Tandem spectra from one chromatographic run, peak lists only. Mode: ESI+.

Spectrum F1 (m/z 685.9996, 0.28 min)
| m/z | rel. int. |
|---|---|
| 682.767 | 100 |
| 133.080 | 64 |
| 679.362 | 61 |
| 682.565 | 50 |
| 177.104 | 36 |
| 675.955 | 34 |
| 672.552 | 31 |
| 89.056 | 30 |
| 679.161 | 24 |
| 675.756 | 23 |
| 680.016 | 21 |
| 681.856 | 16 |
| 459.256 | 15 |
| 463.235 | 14 |

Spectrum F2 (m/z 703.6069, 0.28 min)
| m/z | rel. int. |
|---|---|
| 700.404 | 100 |
| 133.086 | 79 |
| 703.609 | 70 |
| 697.001 | 57 |
| 177.112 | 43 |
| 700.203 | 40 |
| 89.061 | 39 |
| 698.076 | 36 |
| 696.799 | 34 |
| 693.594 | 31 |
| 694.868 | 30 |
| 700.602 | 25 |
| 692.405 | 23 |
| 697.717 | 18 |

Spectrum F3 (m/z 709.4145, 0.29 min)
| m/z | rel. int. |
|---|---|
| 709.423 | 100 |
| 133.085 | 33 |
| 703.739 | 27 |
| 177.111 | 21 |
| 698.066 | 20 |
| 706.014 | 17 |
| 705.816 | 17 |
| 89.061 | 15 |
| 706.213 | 15 |
| 703.411 | 14 |
| 415.251 | 13 |
| 704.077 | 11 |
| 371.221 | 11 |
| 327.197 | 11 |

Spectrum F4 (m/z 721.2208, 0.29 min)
| m/z | rel. int. |
|---|---|
| 133.085 | 100 |
| 716.907 | 100 |
| 721.219 | 80 |
| 717.159 | 74 |
| 718.014 | 63 |
| 712.902 | 59 |
| 177.111 | 56 |
| 717.816 | 53 |
| 714.608 | 52 |
| 712.649 | 49 |
| 89.059 | 43 |
| 708.391 | 38 |
| 708.648 | 33 |
| 694.918 | 33 |

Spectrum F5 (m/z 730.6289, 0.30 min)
| m/z | rel. int. |
|---|---|
| 724.744 | 100 |
| 725.073 | 93 |
| 133.086 | 86 |
| 721.913 | 81 |
| 719.069 | 58 |
| 177.112 | 55 |
| 719.401 | 46 |
| 727.022 | 45 |
| 730.630 | 45 |
| 89.061 | 44 |
| 722.409 | 43 |
| 713.389 | 39 |
| 727.219 | 34 |
| 723.620 | 34 |

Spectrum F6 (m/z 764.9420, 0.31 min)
| m/z | rel. int. |
|---|---|
| 738.443 | 100 |
| 729.928 | 28 |
| 764.945 | 17 |
| 721.415 | 9 |
| 133.086 | 6 |
| 756.429 | 4 |
| 177.112 | 3 |
| 760.687 | 3 |
| 760.937 | 3 |
| 89.060 | 2 |
| 283.173 | 2 |
| 327.199 | 2 |
| 415.256 | 2 |

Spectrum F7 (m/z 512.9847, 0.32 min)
| m/z | rel. int. |
|---|---|
| 507.287 | 100 |
| 501.611 | 93 |
| 133.080 | 58 |
| 495.935 | 56 |
| 89.057 | 39 |
| 177.103 | 30 |
| 459.260 | 22 |
| 415.234 | 20 |
| 371.209 | 19 |
| 507.621 | 18 |
| 501.945 | 17 |
| 327.185 | 16 |
| 239.136 | 16 |
| 283.162 | 15 |

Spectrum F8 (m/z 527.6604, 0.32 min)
| m/z | rel. int. |
|---|---|
| 527.659 | 100 |
| 521.984 | 97 |
| 516.308 | 88 |
| 133.086 | 56 |
| 89.061 | 34 |
| 177.112 | 29 |
| 459.279 | 19 |
| 415.253 | 18 |
| 371.227 | 17 |
| 283.174 | 14 |
| 327.200 | 14 |
| 522.317 | 14 |
| 503.305 | 13 |
| 239.149 | 12 |

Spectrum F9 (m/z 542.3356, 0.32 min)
| m/z | rel. int. |
|---|---|
| 542.333 | 100 |
| 536.658 | 93 |
| 530.983 | 80 |
| 133.086 | 54 |
| 525.306 | 41 |
| 89.061 | 34 |
| 177.112 | 28 |
| 536.990 | 26 |
| 459.277 | 18 |
| 371.226 | 17 |
| 531.316 | 17 |
| 415.254 | 17 |
| 327.200 | 15 |
| 283.174 | 14 |

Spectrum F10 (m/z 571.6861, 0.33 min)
| m/z | rel. int. |
|---|---|
| 571.684 | 100 |
| 566.009 | 85 |
| 560.334 | 67 |
| 133.086 | 54 |
| 566.344 | 41 |
| 89.061 | 32 |
| 177.112 | 29 |
| 560.668 | 27 |
| 554.658 | 27 |
| 459.278 | 18 |
| 503.304 | 17 |
| 415.252 | 17 |
| 371.227 | 17 |
| 327.200 | 16 |

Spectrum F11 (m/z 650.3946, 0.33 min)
| m/z | rel. int. |
|---|---|
| 650.392 | 100 |
| 641.879 | 100 |
| 633.366 | 61 |
| 133.086 | 25 |
| 177.112 | 14 |
| 89.061 | 12 |
| 283.174 | 8 |
| 327.201 | 8 |
| 371.225 | 8 |
| 239.149 | 7 |
| 415.252 | 6 |
| 287.148 | 6 |
| 375.200 | 6 |
| 331.175 | 6 |

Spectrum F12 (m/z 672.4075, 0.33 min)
| m/z | rel. int. |
|---|---|
| 672.405 | 100 |
| 663.892 | 96 |
| 655.379 | 53 |
| 133.086 | 24 |
| 177.112 | 13 |
| 89.061 | 11 |
| 283.175 | 8 |
| 327.201 | 7 |
| 239.149 | 6 |
| 371.227 | 6 |
| 375.200 | 6 |
| 415.251 | 6 |
| 331.174 | 6 |
| 459.276 | 5 |

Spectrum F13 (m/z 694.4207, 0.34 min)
| m/z | rel. int. |
|---|---|
| 694.417 | 100 |
| 685.905 | 76 |
| 677.392 | 35 |
| 133.086 | 15 |
| 177.111 | 9 |
| 89.061 | 8 |
| 327.200 | 6 |
| 283.175 | 4 |
| 239.148 | 4 |
| 371.225 | 4 |
| 375.199 | 4 |
| 415.254 | 3 |
| 331.174 | 3 |
| 459.277 | 3 |

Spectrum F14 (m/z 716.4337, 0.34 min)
| m/z | rel. int. |
|---|---|
| 716.429 | 100 |
| 707.920 | 52 |
| 699.406 | 18 |
| 133.086 | 8 |
| 177.112 | 5 |
| 89.061 | 4 |
| 371.226 | 3 |
| 283.174 | 2 |
| 327.201 | 2 |
| 415.253 | 2 |
| 375.201 | 2 |
| 463.250 | 2 |
| 239.149 | 2 |
| 459.280 | 2 |

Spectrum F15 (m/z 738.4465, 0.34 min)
| m/z | rel. int. |
|---|---|
| 738.436 | 100 |
| 729.932 | 81 |
| 721.418 | 28 |
| 133.086 | 13 |
| 177.111 | 7 |
| 89.061 | 6 |
| 327.201 | 4 |
| 371.226 | 4 |
| 283.176 | 4 |
| 415.254 | 4 |
| 736.003 | 3 |
| 503.307 | 3 |
| 463.251 | 3 |
| 419.229 | 3 |

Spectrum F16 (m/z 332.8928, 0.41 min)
| m/z | rel. int. |
|---|---|
| 136.940 | 100 |
| 234.917 | 70 |
| 332.894 | 29 |

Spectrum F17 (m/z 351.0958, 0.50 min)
| m/z | rel. int. |
|---|---|
| 351.098 | 100 |
| 197.133 | 3 |
| 280.172 | 3 |
| 333.237 | 2 |
| 277.141 | 2 |
| 274.972 | 2 |
| 252.927 | 2 |
| 196.137 | 2 |
| 315.244 | 2 |
| 59.062 | 1 |
| 252.910 | 1 |
| 84.084 | 1 |
| 175.115 | 1 |

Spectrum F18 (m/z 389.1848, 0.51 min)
| m/z | rel. int. |
|---|---|
| 389.184 | 100 |
| 105.071 | 34 |
| 106.073 | 16 |
| 371.259 | 7 |
| 269.122 | 5 |
| 353.244 | 5 |
| 107.078 | 4 |
| 283.103 | 4 |
| 372.228 | 3 |
| 121.066 | 3 |
| 345.012 | 2 |
| 161.108 | 2 |
| 123.067 | 2 |
| 122.067 | 2 |

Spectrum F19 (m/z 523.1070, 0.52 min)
| m/z | rel. int. |
|---|---|
| 425.133 | 100 |
| 523.109 | 10 |

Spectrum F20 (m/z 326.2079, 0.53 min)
| m/z | rel. int. |
|---|---|
| 326.208 | 100 |
| 88.114 | 15 |
| 309.227 | 12 |
| 291.152 | 8 |
| 308.217 | 6 |
| 239.154 | 4 |
| 309.149 | 4 |
| 266.137 | 4 |
| 224.139 | 3 |
| 273.187 | 3 |
| 291.195 | 3 |
| 193.127 | 3 |
| 291.227 | 2 |
| 284.193 | 2 |

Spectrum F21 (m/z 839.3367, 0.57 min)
| m/z | rel. int. |
|---|---|
| 453.164 | 100 |
| 425.134 | 30 |
| 839.333 | 14 |

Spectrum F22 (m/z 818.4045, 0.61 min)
| m/z | rel. int. |
|---|---|
| 415.210 | 100 |
| 432.237 | 52 |
| 818.406 | 40 |
| 387.179 | 24 |
| 404.204 | 13 |
| 119.085 | 11 |
| 281.137 | 5 |
| 135.080 | 3 |

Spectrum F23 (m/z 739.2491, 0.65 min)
| m/z | rel. int. |
|---|---|
| 425.133 | 100 |
| 353.075 | 7 |
| 739.247 | 7 |
| 730.425 | 6 |
| 730.933 | 4 |
| 453.166 | 3 |

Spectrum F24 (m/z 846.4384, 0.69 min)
| m/z | rel. int. |
|---|---|
| 415.209 | 100 |
| 432.236 | 46 |
| 846.435 | 33 |
| 119.086 | 10 |
| 281.137 | 5 |
| 135.080 | 2 |

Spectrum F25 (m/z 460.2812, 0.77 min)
| m/z | rel. int. |
|---|---|
| 415.209 | 100 |
| 119.086 | 51 |
| 135.080 | 16 |
| 281.137 | 8 |
| 363.304 | 8 |
| 380.336 | 4 |
| 147.064 | 3 |
| 397.195 | 3 |
| 443.198 | 2 |

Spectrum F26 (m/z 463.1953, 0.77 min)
| m/z | rel. int. |
|---|---|
| 463.193 | 100 |
| 59.063 | 21 |
| 381.105 | 19 |
| 342.975 | 15 |
| 446.117 | 13 |
| 380.951 | 12 |
| 418.221 | 9 |
| 298.941 | 6 |
| 298.955 | 6 |
| 410.198 | 6 |
| 409.312 | 6 |
| 381.183 | 6 |
| 360.946 | 6 |
| 446.224 | 5 |

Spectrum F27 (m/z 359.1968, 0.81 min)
| m/z | rel. int. |
|---|---|
| 359.196 | 100 |
| 342.093 | 39 |
| 299.163 | 12 |
| 239.133 | 8 |
| 298.952 | 7 |
| 341.195 | 5 |
| 88.114 | 4 |
| 344.209 | 3 |
| 341.089 | 3 |
| 298.879 | 3 |
| 341.178 | 2 |
| 216.948 | 2 |
| 59.062 | 2 |
| 299.140 | 2 |

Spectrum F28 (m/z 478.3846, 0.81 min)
| m/z | rel. int. |
|---|---|
| 478.384 | 100 |
| 88.114 | 67 |
| 149.061 | 31 |
| 433.169 | 18 |
| 184.074 | 13 |
| 425.334 | 13 |
| 461.311 | 12 |
| 443.356 | 10 |
| 461.206 | 7 |
| 461.226 | 7 |
| 349.071 | 4 |
| 119.088 | 4 |
| 461.173 | 4 |
| 460.261 | 4 |

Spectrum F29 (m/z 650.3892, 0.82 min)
| m/z | rel. int. |
|---|---|
| 650.390 | 100 |
| 641.872 | 39 |
| 633.359 | 12 |
| 133.085 | 8 |
| 89.060 | 8 |
| 184.069 | 7 |
| 570.454 | 7 |
| 590.161 | 6 |
| 239.145 | 5 |
| 415.259 | 4 |
| 371.227 | 3 |
| 633.395 | 3 |
| 177.111 | 3 |
| 331.171 | 3 |

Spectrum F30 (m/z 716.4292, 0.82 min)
| m/z | rel. int. |
|---|---|
| 716.427 | 100 |
| 707.910 | 15 |
| 617.175 | 15 |
| 699.398 | 8 |
| 707.930 | 7 |
| 616.161 | 5 |
| 133.084 | 5 |
| 177.111 | 5 |
| 371.231 | 4 |
| 655.378 | 3 |
| 656.126 | 3 |
| 415.263 | 3 |
| 89.064 | 2 |
| 239.145 | 2 |

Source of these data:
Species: Rattus norvegicus
Method: RP LC-QTOF
Material: plasma
Project: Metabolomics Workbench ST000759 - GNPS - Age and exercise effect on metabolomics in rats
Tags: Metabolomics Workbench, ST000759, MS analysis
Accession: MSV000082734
